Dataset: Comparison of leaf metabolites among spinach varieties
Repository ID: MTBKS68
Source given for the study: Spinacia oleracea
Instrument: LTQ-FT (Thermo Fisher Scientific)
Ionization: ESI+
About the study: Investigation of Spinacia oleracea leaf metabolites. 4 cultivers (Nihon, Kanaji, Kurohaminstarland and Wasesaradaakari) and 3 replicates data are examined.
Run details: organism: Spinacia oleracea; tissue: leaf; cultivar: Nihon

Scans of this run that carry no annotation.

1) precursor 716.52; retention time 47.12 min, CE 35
<mz>575.38</mz>
<intensity>1000</intensity>

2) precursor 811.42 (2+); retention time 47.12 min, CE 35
<mz>736.77 680.54 737.50 1165.43 666.24 788.39 722.74 679.84 1222.65 1164.49 793.52 728.08 1066.49 723.46 1166.46 789.08 995.42 1065.55</mz>
<intensity>1000 518 349 209 202 160 151 100 83 78 77 70 59 58 56 44 42 42</intensity>

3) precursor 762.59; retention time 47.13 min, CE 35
<mz>505.32 496.38 480.32 672.35 419.59 504.37 745.69 498.30 665.55 578.08 658.57 730.47 651.42 621.66 626.53 507.32 523.06 497.38</mz>
<intensity>1000 840 687 687 653 619 502 460 440 421 407 336 306 295 286 282 274 246</intensity>

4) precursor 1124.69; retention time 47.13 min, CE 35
<mz>1066.66 1106.57 1066.03 995.64 1038.51 1096.57</mz>
<intensity>1000 306 281 78 50 42</intensity>

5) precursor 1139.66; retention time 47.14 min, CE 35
<mz>1081.53 1121.54</mz>
<intensity>1000 370</intensity>

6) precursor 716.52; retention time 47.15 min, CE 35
<mz>575.36</mz>
<intensity>1000</intensity>

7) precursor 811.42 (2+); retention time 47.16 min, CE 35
<mz>736.87 680.38 788.23 1165.54 722.81 666.53 793.96 1066.51 1222.57 1164.52 788.89 679.77 1166.58 665.83 737.89</mz>
<intensity>1000 442 150 140 134 122 75 71 70 67 66 66 52 50 50</intensity>

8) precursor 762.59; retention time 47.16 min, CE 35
<mz>505.25 506.24 498.29 340.82 575.51 744.32 342.97 622.39 497.47 743.70 479.37 496.62 439.96 499.38 504.28 319.21 524.38 578.62</mz>
<intensity>1000 642 490 448 337 329 286 277 261 252 237 219 183 151 148 141 137 135</intensity>

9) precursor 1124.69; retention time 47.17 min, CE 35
<mz>1066.61 1106.61 1065.75 995.62 1038.61</mz>
<intensity>1000 263 139 62 48</intensity>

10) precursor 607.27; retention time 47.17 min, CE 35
<mz>395.22 363.19 396.26</mz>
<intensity>1000 86 61</intensity>

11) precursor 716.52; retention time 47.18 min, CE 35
<mz>575.47</mz>
<intensity>1000</intensity>

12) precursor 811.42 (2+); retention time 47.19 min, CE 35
<mz>736.76 680.18 788.34 722.99 737.37 680.96 1165.55 666.49 1164.62 793.63 1222.59 1066.50 738.02 728.06 1221.75</mz>
<intensity>1000 475 207 174 172 166 148 135 108 97 70 67 49 42 41</intensity>

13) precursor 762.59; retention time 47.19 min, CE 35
<mz>479.33 497.19 220.49 554.07 505.31 498.40 480.20 613.25 504.56 550.10 730.40 735.84 497.79 427.86 438.96 645.61 742.18 423.05</mz>
<intensity>1000 872 388 342 329 326 312 302 298 297 292 279 277 265 232 212 173 154</intensity>

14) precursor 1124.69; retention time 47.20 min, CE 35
<mz>1066.55 1106.68 995.66 1038.64</mz>
<intensity>1000 240 71 41</intensity>

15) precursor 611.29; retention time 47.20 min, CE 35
<mz>450.20 399.21 449.22 398.23 579.33 397.22 448.21 195.20 196.21 438.27 367.26 366.22 437.21 369.30 567.28 368.21 237.21 370.27</mz>
<intensity>1000 812 776 775 415 374 229 161 128 127 115 104 82 79 79 77 69 68</intensity>

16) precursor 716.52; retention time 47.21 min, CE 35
<mz>575.35</mz>
<intensity>1000</intensity>

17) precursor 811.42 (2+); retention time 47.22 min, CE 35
<mz>736.87 680.26 788.72 1165.49 666.20 681.01 722.78 1222.51 794.02 1066.52 1164.46 737.89 793.18</mz>
<intensity>1000 393 183 140 125 125 95 69 67 61 50 45 43</intensity>

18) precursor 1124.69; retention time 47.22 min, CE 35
<mz>1066.62 1106.57 1065.74 995.57 1038.64</mz>
<intensity>1000 277 179 72 43</intensity>

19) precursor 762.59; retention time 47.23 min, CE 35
<mz>579.27 479.49 496.06 505.49 497.42 504.80 483.22 478.85 498.33 716.28 610.27 439.34 605.89 480.47 366.48 241.14 600.57 419.31</mz>
<intensity>1000 965 870 840 807 784 636 615 558 551 475 472 441 434 413 391 349 343</intensity>

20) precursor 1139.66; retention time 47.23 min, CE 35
<mz>1081.57 1121.61</mz>
<intensity>1000 402</intensity>

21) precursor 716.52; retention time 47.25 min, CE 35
<mz>575.36</mz>
<intensity>1000</intensity>

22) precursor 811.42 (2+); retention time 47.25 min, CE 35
<mz>736.75 680.23 737.45 722.95 1165.50 788.56 680.95 666.26 1222.49 793.66 1164.51 1066.43 1065.54 1223.47</mz>
<intensity>1000 496 297 188 182 172 151 150 101 77 68 66 45 44</intensity>

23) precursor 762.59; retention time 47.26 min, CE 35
<mz>497.34 612.65 505.41 479.53 498.34 739.66 569.41 478.53 744.82 370.24 577.81 506.63 621.54 523.98 480.43 719.17 282.89 740.96</mz>
<intensity>1000 779 734 669 495 458 453 418 361 352 327 299 289 287 276 269 257 248</intensity>

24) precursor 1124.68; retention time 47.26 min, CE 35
<mz>1066.65 1106.66 1065.66 995.65 1105.84</mz>
<intensity>1000 250 184 60 43</intensity>

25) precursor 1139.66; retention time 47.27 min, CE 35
<mz>1081.55 1121.55 1010.53</mz>
<intensity>1000 415 47</intensity>

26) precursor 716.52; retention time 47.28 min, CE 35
<mz>575.43</mz>
<intensity>1000</intensity>

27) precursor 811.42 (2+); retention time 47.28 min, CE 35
<mz>736.92 680.24 1165.47 788.25 666.40 680.97 722.84 793.62 727.99 1222.54 1164.45 723.55 1066.49 789.07 1065.36 1166.44</mz>
<intensity>1000 424 168 146 136 117 109 69 66 61 60 56 55 53 47 42</intensity>

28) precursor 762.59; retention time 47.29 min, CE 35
<mz>497.27 496.26 504.69 505.87 612.74 479.28 612.09 523.24 498.23 645.21 603.52 634.90 551.20 509.73 762.99 662.99 600.32 639.41</mz>
<intensity>1000 552 464 404 398 310 282 270 264 252 220 211 175 174 167 156 151 131</intensity>

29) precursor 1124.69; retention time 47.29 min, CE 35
<mz>1066.66 1066.03 1106.59 995.69 1038.55</mz>
<intensity>1000 274 262 72 44</intensity>

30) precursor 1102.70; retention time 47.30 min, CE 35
<mz>666.32 665.26 1084.63 648.26 1044.19 485.19 486.23 647.38 892.45 971.34 607.29 1074.71 860.43 989.36 599.33 608.36 487.40 893.46</mz>
<intensity>1000 627 483 406 363 307 275 219 155 153 136 102 90 87 81 77 65 61</intensity>

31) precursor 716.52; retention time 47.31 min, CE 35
<mz>575.39</mz>
<intensity>1000</intensity>

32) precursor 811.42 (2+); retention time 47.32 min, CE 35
<mz>736.99 680.17 1165.52 680.95 666.23 788.25 722.81 736.33 793.58 1222.62 788.99 1066.51 1164.50 728.19 1065.41 1166.54 667.06</mz>
<intensity>1000 510 193 180 178 172 165 160 122 87 87 79 66 52 48 47 41</intensity>

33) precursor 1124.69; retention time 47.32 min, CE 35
<mz>1066.64 1065.76 1106.66 995.62 1105.78 1038.60</mz>
<intensity>1000 334 263 65 58 47</intensity>

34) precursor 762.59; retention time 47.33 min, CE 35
<mz>505.45 497.38 478.15 504.34 578.62 479.36 498.36 634.38 579.37 705.61 462.29 457.49 719.28 387.24 517.37 453.29 715.72 553.96</mz>
<intensity>1000 554 426 380 372 273 233 217 211 206 203 168 150 148 143 131 121 117</intensity>

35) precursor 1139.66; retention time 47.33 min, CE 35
<mz>1081.56 1121.62 1010.52</mz>
<intensity>1000 362 41</intensity>

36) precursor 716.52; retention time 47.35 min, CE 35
<mz>575.39</mz>
<intensity>1000</intensity>

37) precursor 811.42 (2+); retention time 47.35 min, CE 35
<mz>736.90 680.26 788.51 1165.55 680.92 666.24 722.73 793.74 1164.63 1222.55 728.08 1066.46 666.99 1166.59 737.92</mz>
<intensity>1000 400 157 155 116 103 95 92 80 65 65 64 54 51 41</intensity>

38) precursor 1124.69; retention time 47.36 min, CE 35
<mz>1066.65 1066.04 1106.57 995.55 1038.48 1096.55</mz>
<intensity>1000 403 357 96 53 40</intensity>

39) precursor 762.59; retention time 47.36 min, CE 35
<mz>497.47 504.28 505.53 506.50 524.69 575.36 700.64 479.52 341.05 744.33 490.51 456.41 522.52 736.16 721.71 612.59 478.60 508.28</mz>
<intensity>1000 839 837 677 594 569 488 442 432 415 380 329 323 315 271 255 250 250</intensity>

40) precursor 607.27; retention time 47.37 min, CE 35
<mz>395.21 363.23 396.28</mz>
<intensity>1000 91 69</intensity>

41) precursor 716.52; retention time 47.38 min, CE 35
<mz>575.42</mz>
<intensity>1000</intensity>

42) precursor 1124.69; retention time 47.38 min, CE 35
<mz>1066.57 1106.63 995.65</mz>
<intensity>1000 232 60</intensity>

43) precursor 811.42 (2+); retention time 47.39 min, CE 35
<mz>736.72 680.38 737.41 722.99 666.27 788.29 1165.47 793.66 1066.43 788.96 1222.58 995.29 1164.48 666.96 1065.35 1166.54</mz>
<intensity>1000 712 428 238 202 192 188 98 96 74 69 59 57 48 47 44</intensity>

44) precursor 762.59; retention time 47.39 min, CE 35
<mz>505.37 736.57 664.22 504.39 729.01 281.92 691.50 626.73 573.12 721.09 542.50 694.09 719.75 506.62 745.48 524.19 314.58 497.44</mz>
<intensity>1000 571 568 519 519 484 437 429 426 368 332 310 310 309 306 295 237 231</intensity>

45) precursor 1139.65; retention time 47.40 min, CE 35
<mz>1081.55 1121.60</mz>
<intensity>1000 361</intensity>

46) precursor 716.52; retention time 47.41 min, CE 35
<mz>575.39</mz>
<intensity>1000</intensity>

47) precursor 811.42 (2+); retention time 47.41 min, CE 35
<mz>736.92 680.20 1165.50 680.94 722.71 666.20 788.47 1164.47 793.62 1222.54 1066.55 1166.65 737.91</mz>
<intensity>1000 395 141 133 120 116 109 73 66 57 55 44 43</intensity>

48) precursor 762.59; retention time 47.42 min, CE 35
<mz>497.27 496.21 674.43 431.07 498.23 745.02 505.32 506.39 479.28 591.22 635.07 620.96 539.96 720.25 478.49 634.26 522.49 357.08</mz>
<intensity>1000 863 660 646 645 601 488 279 278 254 248 245 238 235 233 233 214 194</intensity>

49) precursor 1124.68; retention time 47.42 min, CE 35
<mz>1066.56 1106.62 995.57 1038.50</mz>
<intensity>1000 245 76 40</intensity>

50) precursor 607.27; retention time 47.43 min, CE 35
<mz>395.23 363.21 396.25</mz>
<intensity>1000 72 72</intensity>

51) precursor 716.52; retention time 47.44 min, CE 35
<mz>575.37</mz>
<intensity>1000</intensity>

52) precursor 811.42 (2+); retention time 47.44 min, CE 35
<mz>736.98 680.17 788.50 1165.47 680.97 666.19 722.70 736.29 793.64 1164.49 1222.63 1066.43 1166.43 737.93 1221.73 728.03</mz>
<intensity>1000 531 232 166 133 126 117 92 81 78 74 72 50 43 42 41</intensity>

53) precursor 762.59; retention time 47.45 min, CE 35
<mz>497.58 505.32 478.30 496.36 506.24 621.12 634.26 569.37 578.50 637.63 579.71 440.15 744.43 743.42 554.66 732.43 408.30 504.28</mz>
<intensity>1000 594 351 247 234 225 159 156 138 128 117 113 108 106 106 96 90 88</intensity>

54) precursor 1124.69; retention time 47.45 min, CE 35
<mz>1066.52 1106.62 995.60</mz>
<intensity>1000 220 65</intensity>

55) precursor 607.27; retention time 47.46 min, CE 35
<mz>395.22 363.27 396.29</mz>
<intensity>1000 81 76</intensity>

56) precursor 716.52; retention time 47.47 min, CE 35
<mz>575.47</mz>
<intensity>1000</intensity>

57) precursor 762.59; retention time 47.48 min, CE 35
<mz>505.40 502.33 442.65 713.56 506.39 569.20 355.12 609.70 664.97 613.96 404.33 663.20 676.10 710.92 367.99 306.39 613.06 479.45</mz>
<intensity>1000 639 498 427 363 356 349 345 301 274 251 240 219 199 195 195 169 169</intensity>

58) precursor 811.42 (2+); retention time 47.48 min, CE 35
<mz>736.76 680.24 737.48 1165.47 722.91 788.28 666.14 680.95 1164.47 1066.47 1222.55 794.03 788.91 793.41 1166.52 995.47 1065.45 727.72</mz>
<intensity>1000 569 327 194 187 178 160 137 106 83 82 82 81 62 48 45 44 42</intensity>

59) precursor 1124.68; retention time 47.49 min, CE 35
<mz>1066.61 1106.58 1065.79 995.58</mz>
<intensity>1000 271 155 87</intensity>

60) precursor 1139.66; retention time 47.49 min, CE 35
<mz>1081.56 1121.62 1010.52</mz>
<intensity>1000 417 48</intensity>

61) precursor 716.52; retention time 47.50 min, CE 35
<mz>575.38</mz>
<intensity>1000</intensity>

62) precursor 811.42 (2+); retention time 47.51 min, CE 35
<mz>736.73 680.18 737.43 666.42 788.27 1165.56 680.99 722.70 1164.56 793.53 788.94 1222.49 1066.51 1166.54 723.35 1221.50 1065.51 801.72</mz>
<intensity>1000 469 239 169 167 165 147 121 121 102 72 67 63 56 48 45 42 41</intensity>

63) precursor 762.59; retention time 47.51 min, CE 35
<mz>497.44 505.36 480.37 504.14 578.32 478.38 635.30 479.29 506.58 496.35 621.68 644.76 524.71 318.33 752.84 283.15 281.13 488.83</mz>
<intensity>1000 803 716 646 596 548 530 498 416 323 268 243 224 200 196 185 138 129</intensity>

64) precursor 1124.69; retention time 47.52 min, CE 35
<mz>1066.61 1106.58 1065.84 995.59</mz>
<intensity>1000 265 114 54</intensity>

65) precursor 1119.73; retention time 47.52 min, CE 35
<mz>1008.94 1031.21 1074.99 1091.84 1002.58 812.04 753.78 455.56 1073.49 1102.00 1019.20 917.84 747.60 910.53 1092.64 995.74 1063.50 1075.76</mz>
<intensity>1000 690 564 328 314 279 251 232 225 186 184 175 168 167 141 138 132 115</intensity>

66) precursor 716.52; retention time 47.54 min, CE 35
<mz>575.34</mz>
<intensity>1000</intensity>

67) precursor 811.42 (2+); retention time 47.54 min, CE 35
<mz>736.77 680.22 788.51 737.37 1165.50 680.99 666.23 722.81 793.50 1164.47 1066.48 1222.63 1166.54 738.02 995.38 1065.57 1221.56 723.54</mz>
<intensity>1000 679 302 261 195 170 150 141 128 94 85 77 63 55 53 50 48 44</intensity>

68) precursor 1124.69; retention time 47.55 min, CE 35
<mz>1066.54 1106.68 995.61</mz>
<intensity>1000 206 57</intensity>

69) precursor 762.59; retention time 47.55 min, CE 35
<mz>523.32 479.62 505.27 631.87 578.49 496.92 429.24 506.18 729.81 722.35 480.37 482.30 477.89 549.31 448.97 734.59 593.06 447.32</mz>
<intensity>1000 685 538 526 516 507 500 484 442 352 342 328 244 241 216 202 184 180</intensity>

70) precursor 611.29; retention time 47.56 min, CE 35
<mz>450.21 399.23 449.23 398.23 397.16 579.27 448.30 367.16 366.22 196.10 438.10 578.13 370.24 437.08 195.25 593.22 236.26 567.15</mz>
<intensity>1000 792 699 674 351 346 321 147 118 109 107 96 87 78 70 69 62 62</intensity>

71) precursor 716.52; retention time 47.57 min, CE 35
<mz>575.42</mz>
<intensity>1000</intensity>

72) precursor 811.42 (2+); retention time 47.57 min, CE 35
<mz>736.75 680.18 737.43 1165.47 666.52 722.75 788.24 680.95 793.73 1164.39 788.95 1222.49 1066.44 1166.53 723.41 728.53 1223.53 1065.43</mz>
<intensity>1000 501 257 179 145 140 134 120 88 73 69 69 56 53 52 48 47 44</intensity>

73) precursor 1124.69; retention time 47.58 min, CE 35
<mz>1066.69 1066.06 1106.72 1106.11 995.65 1038.61 1096.70</mz>
<intensity>1000 586 267 110 94 60 44</intensity>

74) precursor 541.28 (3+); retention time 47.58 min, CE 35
<mz>736.51 491.23 509.67 680.08 525.76 497.84</mz>
<intensity>1000 118 88 63 54 41</intensity>
